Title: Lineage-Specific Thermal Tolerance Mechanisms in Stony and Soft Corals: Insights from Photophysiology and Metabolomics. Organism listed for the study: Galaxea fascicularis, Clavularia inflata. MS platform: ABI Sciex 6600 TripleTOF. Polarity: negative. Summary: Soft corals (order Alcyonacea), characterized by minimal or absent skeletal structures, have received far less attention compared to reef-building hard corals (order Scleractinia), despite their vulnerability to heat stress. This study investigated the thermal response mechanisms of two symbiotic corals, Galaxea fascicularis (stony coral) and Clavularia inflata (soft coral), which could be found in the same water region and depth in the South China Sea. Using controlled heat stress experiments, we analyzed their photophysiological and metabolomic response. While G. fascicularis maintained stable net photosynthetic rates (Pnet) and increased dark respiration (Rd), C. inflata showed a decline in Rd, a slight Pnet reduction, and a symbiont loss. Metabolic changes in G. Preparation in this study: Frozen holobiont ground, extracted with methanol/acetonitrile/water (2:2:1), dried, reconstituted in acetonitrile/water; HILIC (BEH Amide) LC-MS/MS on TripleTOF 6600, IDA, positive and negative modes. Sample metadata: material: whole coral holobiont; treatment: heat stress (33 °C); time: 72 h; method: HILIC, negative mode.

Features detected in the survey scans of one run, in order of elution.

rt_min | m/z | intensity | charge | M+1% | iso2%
1.73 | 362.134 | 2.3e3 | - | - | -
1.74 | 955.538 | 2.8e4 | 1 | 58 | -
1.74 | 933.549 | 2.1e4 | 1 | 41 | -
1.74 | 746.509 | 1.6e4 | 1 | 49 | -
1.74 | 967.515 | 1.5e4 | - | - | -
1.74 | 673.339 | 7.5e3 | 1 | 38 | -
1.74 | 896.621 | 5.8e3 | 1 | 55 | -
1.74 | 346.101 | 5.4e3 | - | - | -
1.74 | 279.121 | 4.8e3 | - | - | -
1.74 | 125.024 | 4.7e3 | - | - | -
1.74 | 273.076 | 3.7e3 | - | - | -
1.74 | 807.486 | 3.4e3 | - | - | -
1.74 | 235.079 | 2.9e3 | - | - | -
1.74 | 403.123 | 2.3e3 | - | - | -
1.75 | 541.261 | 7.0e3 | 1 | 43 | -
1.75 | 527.288 | 5.7e3 | - | - | -
1.75 | 552.338 | 4.0e3 | - | - | -
1.75 | 836.652 | 3.8e3 | - | - | -
1.75 | 738.313 | 2.5e3 | - | - | -
1.75 | 894.601 | 2.4e3 | - | - | -
1.76 | 277.107 | 3.3e4 | 1 | 19 | -
1.76 | 170.996 | 2.6e4 | - | - | -
1.76 | 585.210 | 1.6e4 | 1 | 42 | -
1.76 | 476.275 | 1.5e4 | - | - | -
1.76 | 224.032 | 1.5e4 | - | - | -
1.76 | 681.353 | 8.3e3 | - | - | -
1.76 | 822.639 | 7.7e3 | 1 | 49 | -
1.76 | 492.315 | 6.2e3 | - | - | -
1.76 | 885.637 | 4.7e3 | - | - | -
1.76 | 591.275 | 4.1e3 | - | - | -
1.76 | 862.622 | 3.9e3 | - | - | -
1.76 | 229.195 | 3.5e3 | - | - | -
1.76 | 838.670 | 3.3e3 | - | - | -
1.76 | 336.147 | 3.0e3 | - | - | -
1.76 | 337.164 | 2.8e3 | - | - | -
1.76 | 221.117 | 2.1e3 | - | - | -
1.78 | 273.185 | 2.9e4 | 1 | 19 | -
1.78 | 524.270 | 2.3e4 | - | - | -
1.78 | 824.654 | 1.6e4 | 1 | 41 | -
1.78 | 391.210 | 1.5e4 | 1 | 25 | -
1.78 | 755.421 | 7.2e3 | - | - | -
1.78 | 226.030 | 6.6e3 | - | - | -
1.78 | 807.604 | 3.7e3 | - | - | -
1.78 | 959.653 | 2.8e3 | - | - | -
1.79 | 573.314 | 2.7e4 | - | - | -
1.79 | 221.065 | 1.2e4 | - | - | -
1.79 | 930.602 | 8.3e3 | - | - | -
1.80 | 914.651 | 3.0e4 | 1 | 51 | 17
1.80 | 896.651 | 1.3e4 | - | - | -
1.80 | 549.319 | 1.0e4 | 1 | 31 | -
1.80 | 319.225 | 8.0e3 | - | - | -
1.80 | 1023.575 | 8.0e3 | 1 | 51 | -
1.80 | 906.615 | 6.8e3 | - | - | -
1.80 | 658.284 | 6.4e3 | - | - | -
1.80 | 605.259 | 6.0e3 | - | - | -
1.80 | 677.363 | 5.7e3 | - | - | -
1.80 | 989.542 | 5.6e3 | - | - | -
1.80 | 607.270 | 4.6e3 | - | - | -
1.80 | 683.288 | 4.3e3 | - | - | -
1.80 | 234.043 | 4.3e3 | - | - | -
1.80 | 928.576 | 3.2e3 | - | - | -
1.81 | 868.643 | 3.4e4 | 1 | 57 | -
1.81 | 832.597 | 3.2e4 | 1 | 43 | 37
1.81 | 992.557 | 2.6e4 | - | - | -
1.81 | 596.302 | 2.1e4 | - | - | -
1.81 | 912.636 | 1.7e4 | 1 | 51 | -
1.81 | 1015.557 | 1.4e4 | 1 | 77 | -
1.81 | 895.654 | 1.3e4 | - | - | -
1.81 | 273.064 | 1.2e4 | - | - | -
1.81 | 893.636 | 9.3e3 | - | - | -
1.81 | 292.066 | 9.3e3 | - | - | -
1.81 | 881.637 | 7.8e3 | - | - | -
1.81 | 847.512 | 6.8e3 | - | - | -
1.81 | 938.568 | 6.0e3 | - | - | -
1.81 | 423.197 | 5.1e3 | - | - | -
1.81 | 339.141 | 5.0e3 | - | - | -
1.81 | 1042.569 | 4.1e3 | - | - | -
1.81 | 660.300 | 3.9e3 | - | - | -
1.81 | 593.293 | 3.9e3 | - | - | -
1.81 | 883.656 | 3.7e3 | - | - | -
1.81 | 841.608 | 3.2e3 | - | - | -
1.81 | 347.139 | 2.6e3 | - | - | -
1.81 | 274.056 | 2.3e3 | - | - | -
1.82 | 842.629 | 3.0e4 | 1 | 53 | -
1.82 | 900.635 | 1.4e4 | 1 | 54 | -
1.82 | 849.462 | 1.4e4 | 1 | 41 | -
1.82 | 929.522 | 1.2e4 | - | - | -
1.82 | 331.189 | 9.8e3 | - | - | -
1.82 | 313.179 | 9.8e3 | - | - | -
1.82 | 867.621 | 9.0e3 | - | - | -
1.82 | 878.615 | 8.7e3 | 1 | 86 | -
1.82 | 806.603 | 7.8e3 | - | - | -
1.82 | 911.566 | 7.4e3 | - | - | -
1.82 | 413.180 | 7.4e3 | - | - | -
1.82 | 892.609 | 6.6e3 | - | - | -
1.82 | 371.179 | 5.0e3 | - | - | -
1.82 | 188.055 | 4.8e3 | - | - | -
1.82 | 788.522 | 4.5e3 | - | - | -
1.82 | 264.070 | 3.5e3 | - | - | -
1.82 | 84.009 | 3.5e3 | - | - | -
1.82 | 325.197 | 3.2e3 | - | - | -
1.82 | 387.086 | 2.6e3 | - | - | -
1.82 | 327.216 | 2.5e3 | - | - | -
1.83 | 886.623 | 1.8e4 | 1 | 63 | 22
1.83 | 323.184 | 1.2e4 | - | - | -
1.84 | 367.210 | 3.1e4 | 1 | 18 | -
1.84 | 373.198 | 5.1e3 | - | - | -
1.84 | 523.305 | 4.9e3 | - | - | -
1.84 | 337.069 | 4.3e3 | - | - | -
1.84 | 876.581 | 3.5e3 | - | - | -
1.84 | 129.055 | 2.2e3 | - | - | -
1.85 | 522.264 | 7.6e3 | - | - | -
1.85 | 1043.568 | 6.8e3 | - | - | -
1.85 | 768.592 | 6.0e3 | 1 | 59 | -
1.85 | 884.633 | 5.2e3 | - | - | -
1.85 | 462.115 | 3.8e3 | - | - | -
1.85 | 239.065 | 3.2e3 | - | - | -
1.85 | 589.281 | 3.1e3 | - | - | -
1.85 | 303.158 | 2.6e3 | - | - | -
1.85 | 977.541 | 2.5e3 | - | - | -
1.85 | 399.181 | 2.1e3 | - | - | -
1.86 | 754.577 | 3.2e4 | 1 | 47 | -
1.86 | 315.195 | 1.9e4 | 1 | 22 | -
1.86 | 182.048 | 1.7e4 | - | - | -
1.86 | 780.588 | 1.6e4 | 1 | 39 | -
1.86 | 521.283 | 1.1e4 | - | - | -
1.86 | 880.628 | 9.3e3 | - | - | -
1.86 | 397.184 | 8.3e3 | - | - | -
1.86 | 910.559 | 8.2e3 | - | - | -
1.86 | 271.206 | 7.7e3 | - | - | -
1.86 | 892.601 | 7.0e3 | 1 | 67 | -
1.86 | 522.271 | 7.0e3 | - | - | -
1.86 | 907.538 | 6.6e3 | - | - | -
1.86 | 822.559 | 5.9e3 | - | - | -
1.86 | 168.013 | 5.7e3 | - | - | -
1.86 | 930.526 | 5.7e3 | - | - | -
1.86 | 904.584 | 4.7e3 | - | - | -
1.86 | 256.084 | 4.5e3 | - | - | -
1.86 | 774.536 | 4.0e3 | - | - | -
1.86 | 474.259 | 3.8e3 | - | - | -
1.86 | 877.591 | 3.3e3 | - | - | -
1.86 | 1037.556 | 3.2e3 | - | - | -
1.86 | 302.069 | 2.9e3 | - | - | -
1.86 | 356.147 | 2.5e3 | - | - | -
1.86 | 711.191 | 2.2e3 | - | - | -
1.88 | 896.616 | 2.2e4 | 1 | 55 | 69
1.88 | 725.525 | 1.5e4 | - | - | -
1.88 | 882.648 | 1.2e4 | 1 | 49 | -
1.88 | 894.599 | 1.2e4 | 1 | 62 | -
1.88 | 1035.548 | 9.6e3 | - | - | -
1.88 | 311.220 | 8.5e3 | - | - | -
1.88 | 344.087 | 5.6e3 | - | - | -
1.88 | 527.256 | 5.5e3 | - | - | -
1.88 | 245.032 | 5.5e3 | - | - | -
1.88 | 248.016 | 5.4e3 | - | - | -
1.88 | 321.169 | 5.4e3 | - | - | -
1.88 | 875.561 | 5.3e3 | - | - | -
1.88 | 313.237 | 5.2e3 | - | - | -
1.88 | 407.204 | 2.7e3 | - | - | -
1.88 | 1128.819 | 2.1e3 | - | - | -
1.89 | 850.590 | 3.2e4 | 1 | 61 | -
1.89 | 762.525 | 2.5e4 | 1 | 51 | 62
1.89 | 138.022 | 2.3e4 | - | - | -
1.89 | 317.210 | 1.7e4 | 1 | 20 | -
1.89 | 152.037 | 1.4e4 | - | - | -
1.89 | 273.221 | 9.9e3 | - | - | -
1.89 | 839.586 | 7.8e3 | - | - | -
1.89 | 488.265 | 7.2e3 | - | - | -
1.89 | 371.195 | 5.7e3 | - | - | -
1.89 | 212.058 | 5.4e3 | - | - | -
1.89 | 1102.794 | 4.0e3 | - | - | -
1.89 | 417.223 | 4.0e3 | - | - | -
1.90 | 365.195 | 2.3e4 | 1 | 34 | -
1.90 | 786.568 | 2.1e4 | 1 | 53 | 14
1.90 | 908.556 | 7.9e3 | - | - | -
1.90 | 937.581 | 4.4e3 | - | - | -
1.90 | 889.577 | 2.7e3 | - | - | -
1.90 | 709.512 | 2.6e3 | - | - | -
1.91 | 868.588 | 3.2e4 | 1 | 55 | 89
1.91 | 864.571 | 2.8e4 | 1 | 54 | -
1.91 | 816.554 | 1.7e4 | - | - | -
1.91 | 811.561 | 1.2e4 | - | - | -
1.91 | 909.554 | 1.1e4 | - | - | -
1.91 | 878.593 | 7.4e3 | - | - | -
1.91 | 913.573 | 5.1e3 | 1 | 60 | -
1.91 | 879.607 | 4.5e3 | - | - | -
1.91 | 228.081 | 3.2e3 | - | - | -
1.91 | 910.610 | 3.0e3 | - | - | -
1.91 | 708.501 | 2.6e3 | - | - | -
1.91 | 903.551 | 2.6e3 | - | - | -
1.91 | 902.587 | 2.3e3 | - | - | -
1.91 | 874.609 | 2.2e3 | - | - | -
1.91 | 916.587 | 2.1e3 | - | - | -
1.91 | 819.476 | 1.8e3 | - | - | -
1.92 | 148.007 | 3.0e4 | 1 | 7 | -
1.92 | 772.553 | 2.0e4 | 1 | 51 | 34
1.92 | 840.586 | 1.6e4 | 1 | 70 | -
1.92 | 803.552 | 1.2e4 | - | - | -
1.92 | 810.562 | 1.0e4 | - | - | -
1.92 | 267.123 | 6.0e3 | - | - | -
1.92 | 1100.781 | 3.8e3 | - | - | -
1.92 | 144.012 | 2.3e3 | - | - | -
1.92 | 823.566 | 2.3e3 | - | - | -
1.93 | 804.555 | 1.3e4 | 1 | 42 | -
1.93 | 797.550 | 6.7e3 | - | - | -
1.93 | 167.080 | 5.0e3 | - | - | -
1.93 | 710.517 | 3.3e3 | - | - | -
1.93 | 486.250 | 2.8e3 | - | - | -
1.93 | 308.193 | 2.6e3 | - | - | -
1.93 | 1023.558 | 2.1e3 | - | - | -
1.93 | 243.044 | 2.1e3 | - | - | -
1.94 | 866.583 | 2.2e4 | 1 | 61 | -
1.94 | 801.544 | 1.4e4 | - | - | -
1.94 | 379.246 | 1.1e4 | 1 | 23 | -
1.94 | 860.602 | 1.1e4 | - | - | -
1.94 | 766.564 | 7.5e3 | 1 | 31 | -
1.94 | 862.562 | 7.1e3 | - | - | -
1.94 | 681.480 | 5.7e3 | 1 | 41 | -
1.94 | 796.551 | 5.5e3 | - | - | -
1.94 | 808.542 | 4.8e3 | - | - | -
1.94 | 707.496 | 4.6e3 | - | - | -
1.94 | 206.989 | 4.5e3 | - | - | -
1.94 | 807.565 | 4.1e3 | - | - | -
1.94 | 267.069 | 4.1e3 | - | - | -
1.94 | 990.545 | 3.8e3 | - | - | -
1.94 | 197.064 | 3.7e3 | - | - | -
1.94 | 679.465 | 3.3e3 | - | - | -
1.94 | 297.185 | 3.1e3 | - | - | -
1.94 | 784.550 | 3.0e3 | - | - | -
1.94 | 339.181 | 2.9e3 | - | - | -
1.94 | 509.453 | 2.9e3 | - | - | -
1.94 | 369.181 | 2.8e3 | - | - | -
1.94 | 208.047 | 2.7e3 | - | - | -
1.94 | 734.509 | 2.6e3 | - | - | -
1.94 | 1098.768 | 2.6e3 | - | - | -
1.94 | 137.060 | 2.4e3 | - | - | -
1.94 | 835.574 | 2.4e3 | - | - | -
1.94 | 698.522 | 2.1e3 | - | - | -
1.94 | 364.113 | 2.0e3 | - | - | -
1.94 | 605.351 | 1.9e3 | - | - | -
1.95 | 858.605 | 2.7e4 | - | - | -
1.95 | 842.581 | 1.2e4 | - | - | -
1.95 | 815.566 | 7.1e3 | - | - | -
1.95 | 323.017 | 5.9e3 | - | - | -
1.95 | 155.071 | 5.2e3 | - | - | -
1.95 | 373.070 | 4.1e3 | - | - | -
1.95 | 849.574 | 3.3e3 | - | - | -
1.95 | 915.586 | 3.1e3 | - | - | -
1.95 | 648.456 | 2.6e3 | - | - | -
1.95 | 183.102 | 2.4e3 | - | - | -
1.96 | 619.369 | 2.4e4 | - | - | -
1.96 | 242.175 | 1.7e4 | - | - | -
1.96 | 940.584 | 2.2e3 | - | - | -
1.96 | 848.594 | 2.0e3 | - | - | -
1.97 | 670.196 | 5.3e3 | - | - | -
1.97 | 213.007 | 3.0e3 | - | - | -
1.97 | 695.196 | 2.2e3 | - | - | -
1.97 | 975.555 | 2.2e3 | - | - | -
1.97 | 119.016 | 2.1e3 | - | - | -
1.99 | 798.558 | 1.7e4 | 1 | 48 | -
1.99 | 832.590 | 1.7e4 | 1 | 51 | -
1.99 | 739.426 | 8.7e3 | 1 | 38 | -
1.99 | 617.353 | 7.5e3 | 1 | 32 | -
1.99 | 185.045 | 4.5e3 | - | - | -
1.99 | 905.530 | 3.5e3 | - | - | -
1.99 | 317.077 | 2.5e3 | - | - | -
1.99 | 273.077 | 2.2e3 | - | - | -
1.99 | 739.496 | 2.1e3 | - | - | -
1.99 | 197.019 | 1.8e3 | - | - | -
2.00 | 814.553 | 2.5e4 | 1 | 53 | -
2.00 | 804.600 | 2.2e4 | - | - | -
2.00 | 1019.554 | 1.9e4 | - | - | -
2.00 | 87.009 | 1.5e4 | - | - | -
2.00 | 94.981 | 1.4e4 | - | - | -
2.00 | 801.571 | 1.2e4 | - | - | -
2.00 | 76.970 | 1.2e4 | - | - | -
2.00 | 608.182 | 7.4e3 | - | - | -
2.00 | 845.598 | 7.3e3 | - | - | -
2.00 | 910.558 | 6.5e3 | - | - | -
2.00 | 820.571 | 5.7e3 | - | - | -
2.00 | 807.579 | 5.0e3 | - | - | -
2.00 | 847.589 | 3.9e3 | - | - | -
2.00 | 973.551 | 2.9e3 | - | - | -
2.00 | 474.158 | 2.8e3 | - | - | -
2.00 | 383.109 | 2.3e3 | - | - | -
2.00 | 1004.567 | 2.3e3 | - | - | -
2.00 | 946.540 | 2.0e3 | - | - | -
2.00 | 978.549 | 1.9e3 | - | - | -
2.01 | 812.543 | 2.9e4 | - | - | -
2.01 | 668.203 | 2.0e4 | 1 | 59 | -
2.01 | 772.508 | 5.7e3 | - | - | -
2.01 | 506.218 | 4.4e3 | - | - | -
2.01 | 264.072 | 2.6e3 | - | - | -
2.01 | 126.056 | 2.1e3 | - | - | -
2.02 | 483.269 | 1.0e4 | 1 | 23 | -
2.02 | 847.577 | 1.8e3 | - | - | -
2.03 | 818.583 | 1.7e4 | 1 | 46 | 28
2.03 | 817.572 | 8.5e3 | - | - | -
2.03 | 793.532 | 4.1e3 | - | - | -
2.04 | 465.314 | 1.6e4 | - | - | -
2.04 | 607.179 | 1.2e4 | - | - | -
2.04 | 191.019 | 1.0e4 | - | - | -
2.04 | 805.604 | 8.3e3 | - | - | -
2.04 | 527.207 | 7.2e3 | 1 | 51 | -
2.04 | 279.064 | 6.3e3 | - | - | -
2.04 | 1104.549 | 5.7e3 | 1 | 73 | -
2.04 | 670.200 | 5.6e3 | - | - | -
2.04 | 609.182 | 3.9e3 | - | - | -
2.04 | 526.265 | 3.7e3 | - | - | -
2.04 | 155.045 | 3.6e3 | - | - | -
2.04 | 363.031 | 3.5e3 | - | - | -
2.04 | 190.018 | 3.4e3 | - | - | -
2.04 | 807.583 | 2.8e3 | - | - | -
2.04 | 834.594 | 2.5e3 | - | - | -
2.04 | 358.167 | 2.2e3 | - | - | -
2.04 | 740.512 | 1.9e3 | - | - | -
2.05 | 790.555 | 1.6e4 | - | - | -
2.05 | 79.957 | 1.4e4 | - | - | -
2.05 | 492.306 | 1.4e4 | 1 | 24 | -
2.05 | 232.027 | 1.2e4 | - | - | -
2.05 | 233.023 | 1.1e4 | 1 | 20 | -
2.05 | 235.002 | 1.1e4 | - | - | -
2.05 | 776.570 | 1.0e4 | 1 | 48 | -
2.05 | 260.022 | 8.5e3 | - | - | -
2.05 | 254.013 | 5.9e3 | - | - | -
2.05 | 1130.568 | 5.0e3 | 1 | 78 | 36
2.05 | 840.216 | 4.8e3 | 1 | 56 | -
2.05 | 316.048 | 4.6e3 | - | - | -
2.05 | 969.571 | 4.5e3 | - | - | -
2.05 | 508.232 | 4.1e3 | - | - | -
2.05 | 780.196 | 3.7e3 | 1 | 59 | -
2.05 | 190.034 | 3.5e3 | - | - | -
2.05 | 528.260 | 2.9e3 | - | - | -
2.05 | 480.200 | 2.4e3 | - | - | -
2.05 | 841.583 | 2.3e3 | - | - | -
2.05 | 586.245 | 2.3e3 | - | - | -
2.05 | 302.032 | 2.2e3 | - | - | -
2.05 | 128.035 | 2.2e3 | - | - | -
2.05 | 951.582 | 2.1e3 | - | - | -
2.05 | 335.039 | 2.0e3 | - | - | -
2.05 | 465.078 | 2.0e3 | - | - | -
2.05 | 285.206 | 1.9e3 | - | - | -
2.05 | 188.002 | 1.9e3 | - | - | -
2.05 | 208.986 | 1.7e3 | - | - | -
2.06 | 226.996 | 7.0e3 | - | - | -
2.06 | 518.033 | 6.9e3 | - | - | -
2.06 | 207.983 | 4.5e3 | - | - | -
2.06 | 348.035 | 3.9e3 | - | - | -
2.06 | 321.020 | 3.7e3 | - | - | -
2.06 | 691.047 | 3.6e3 | - | - | -
2.06 | 385.011 | 3.0e3 | - | - | -
2.06 | 226.012 | 2.6e3 | - | - | -
2.06 | 228.994 | 2.2e3 | - | - | -
2.06 | 211.999 | 2.0e3 | - | - | -
2.06 | 539.244 | 1.9e3 | - | - | -
2.07 | 685.488 | 8.3e3 | 1 | 41 | -
2.07 | 971.536 | 8.2e3 | 1 | 59 | -
2.07 | 744.479 | 7.9e3 | 1 | 47 | -
2.07 | 490.292 | 4.5e3 | - | - | -
2.07 | 638.330 | 3.6e3 | - | - | -
2.07 | 1000.568 | 3.3e3 | - | - | -
2.07 | 199.035 | 3.2e3 | - | - | -
2.07 | 635.308 | 2.9e3 | - | - | -
2.07 | 339.119 | 2.6e3 | - | - | -
2.07 | 540.014 | 2.5e3 | - | - | -
2.07 | 588.262 | 2.4e3 | - | - | -
2.07 | 159.987 | 2.2e3 | - | - | -
2.07 | 554.269 | 2.1e3 | - | - | -
2.07 | 550.243 | 2.0e3 | - | - | -
2.07 | 949.572 | 1.9e3 | - | - | -
2.07 | 648.371 | 1.8e3 | - | - | -
2.07 | 563.250 | 1.7e3 | - | - | -
2.07 | 561.239 | 1.7e3 | - | - | -
2.07 | 292.005 | 1.7e3 | - | - | -
2.08 | 925.563 | 5.5e3 | - | - | -
2.08 | 236.992 | 3.1e3 | - | - | -
2.08 | 736.530 | 2.8e3 | - | - | -
2.08 | 236.004 | 2.6e3 | - | - | -
2.08 | 158.994 | 2.5e3 | - | - | -
2.08 | 230.011 | 2.0e3 | - | - | -
2.08 | 364.034 | 2.0e3 | - | - | -
2.10 | 175.024 | 1.2e4 | - | - | -
2.10 | 162.022 | 1.0e4 | - | - | -
2.10 | 527.257 | 9.7e3 | 1 | 36 | -
2.10 | 577.306 | 8.1e3 | - | - | -
2.10 | 968.511 | 6.0e3 | - | - | -
2.10 | 766.530 | 4.0e3 | - | - | -
2.10 | 183.005 | 2.8e3 | - | - | -
2.10 | 466.317 | 2.8e3 | - | - | -
2.10 | 438.159 | 2.7e3 | - | - | -
2.10 | 350.059 | 2.0e3 | - | - | -
2.10 | 703.167 | 1.9e3 | - | - | -
2.10 | 602.264 | 1.8e3 | - | - | -
2.11 | 637.325 | 1.1e4 | - | - | -
2.11 | 897.532 | 3.5e3 | - | - | -
2.11 | 830.510 | 2.9e3 | 1 | 61 | -
2.11 | 733.371 | 2.4e3 | - | - | -
2.11 | 173.117 | 2.2e3 | - | - | -
2.12 | 728.295 | 2.3e4 | 1 | 35 | 15
2.12 | 1005.582 | 2.5e3 | - | - | -
